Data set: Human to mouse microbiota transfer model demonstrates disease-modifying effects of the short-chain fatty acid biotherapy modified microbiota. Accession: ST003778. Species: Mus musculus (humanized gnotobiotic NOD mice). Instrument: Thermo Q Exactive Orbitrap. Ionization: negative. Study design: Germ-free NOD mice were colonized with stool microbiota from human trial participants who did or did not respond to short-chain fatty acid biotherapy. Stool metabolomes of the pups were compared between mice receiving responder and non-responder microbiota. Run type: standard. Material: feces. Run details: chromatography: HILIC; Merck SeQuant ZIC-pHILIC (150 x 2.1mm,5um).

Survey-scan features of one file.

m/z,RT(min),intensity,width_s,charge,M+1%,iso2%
408.829,17.75,8.9e4,67,-,-,-
317.884,17.75,4.1e4,12,-,-,-
413.833,17.75,3.0e4,38,-,-,-
403.850,17.76,6.8e4,51,-,-,-
360.827,17.76,3.2e4,24,-,-,-
188.954,17.78,7.1e4,181,-,-,-
94.970,17.78,3.0e4,44,-,-,-
486.811,17.79,5.3e4,91,-,-,-
406.859,17.81,3.3e4,34,-,-,-
142.963,17.83,3.5e4,326,-,-,-
400.841,17.84,4.8e4,63,-,-,-
620.759,17.84,3.8e4,23,-,-,-
347.880,17.84,2.8e4,6,-,-,-
173.957,17.86,6.7e4,165,-,-,-
417.855,17.86,3.7e4,25,-,-,-
684.735,17.86,3.3e4,6,-,-,-
608.748,17.86,3.1e4,13,-,-,-
520.811,17.87,3.5e4,106,-,-,-
703.717,17.87,3.2e4,22,-,-,-
519.775,17.87,3.0e4,10,-,-,-
323.861,17.87,2.8e4,12,-,-,-
211.918,17.89,4.3e4,135,-,-,-
478.830,17.89,3.7e4,11,-,-,-
335.851,17.91,7.4e4,125,-,-,-
567.775,17.91,4.9e4,79,-,-,-
568.773,17.91,4.1e4,51,-,-,-
370.846,17.91,3.1e4,35,-,-,-
198.954,17.92,4.9e4,126,-,-,-
532.765,17.92,2.8e4,12,-,-,-
428.825,17.94,1.2e5,227,-,-,-
362.854,17.94,1.2e5,192,-,-,-
473.804,17.94,3.8e4,50,-,-,-
290.881,17.95,3.1e4,16,-,-,-
206.938,17.95,3.1e4,68,-,-,-
650.732,17.97,4.3e4,115,-,-,-
550.787,17.97,4.0e4,27,-,-,-
359.358,17.97,2.9e4,11,-,-,-
514.794,17.99,6.1e4,69,-,-,-
296.884,18.00,8.8e4,65,-,-,-
416.817,18.00,4.4e4,22,-,-,-
494.798,18.02,1.2e5,246,-,-,-
513.781,18.02,3.6e4,8,-,-,-
564.766,18.02,3.6e4,65,-,-,-
503.796,18.02,3.6e4,51,-,-,-
439.845,18.02,3.0e4,17,-,-,-
227.916,18.03,1.2e5,259,2,26,-
282.870,18.03,4.3e4,33,-,-,-
272.865,18.03,3.2e4,48,-,-,-
576.763,18.03,2.9e4,11,-,-,-
465.817,18.05,4.0e4,31,-,-,-
363.835,18.05,3.2e4,10,-,-,-
272.889,18.07,4.4e4,89,-,-,-
515.791,18.07,3.6e4,48,-,-,-
432.830,18.07,3.0e4,5,-,-,-
141.966,18.08,3.0e4,26,-,-,-
608.748,18.08,2.9e4,6,-,-,-
133.018,18.08,2.9e4,249,-,-,-
405.821,18.08,2.9e4,29,-,-,-
631.754,18.08,2.8e4,6,-,-,-
534.792,18.10,4.2e4,21,-,-,-
722.707,18.10,3.5e4,6,-,-,-
678.721,18.10,3.4e4,22,-,-,-
700.708,18.10,3.4e4,46,-,-,-
346.876,18.11,6.6e4,131,-,-,-
628.745,18.11,3.2e4,8,-,-,-
559.785,18.11,3.1e4,17,-,-,-
355.847,18.13,7.3e4,92,-,-,-
532.773,18.13,3.3e4,35,-,-,-
395.852,18.13,3.1e4,5,-,-,-
143.071,18.13,3.1e4,18,-,-,-
504.795,18.15,3.9e4,48,-,-,-
495.804,18.15,3.5e4,15,-,-,-
323.861,18.15,3.4e4,8,-,-,-
537.286,18.15,3.3e4,41,-,-,-
625.741,18.15,2.8e4,12,-,-,-
639.740,18.16,3.5e4,7,-,-,-
301.395,18.16,3.4e4,22,-,-,-
385.825,18.16,3.3e4,70,-,-,-
550.765,18.18,2.9e4,9,-,-,-
196.936,18.20,9.9e4,289,-,-,-
570.783,18.20,3.8e4,18,-,-,-
692.720,18.20,3.4e4,41,-,-,-
586.755,18.20,3.3e4,23,-,-,-
507.803,18.20,3.2e4,16,-,-,-
533.776,18.21,4.3e4,87,-,-,-
511.785,18.21,4.0e4,35,-,-,-
100.978,18.21,3.6e4,24,-,-,-
351.369,18.21,3.0e4,22,-,-,-
535.786,18.21,3.0e4,7,-,-,-
512.781,18.23,4.3e4,43,-,-,-
378.854,18.24,3.6e4,8,-,-,-
248.413,18.24,3.3e4,19,-,-,-
536.784,18.26,5.6e4,75,-,-,-
642.747,18.26,3.2e4,19,-,-,-
618.748,18.28,3.7e4,17,-,-,-
94.987,18.28,3.4e4,27,-,-,-
337.862,18.28,3.1e4,10,-,-,-
309.384,18.29,3.4e4,13,-,-,-
542.800,18.29,2.9e4,14,-,-,-
440.818,18.31,4.7e4,25,-,-,-
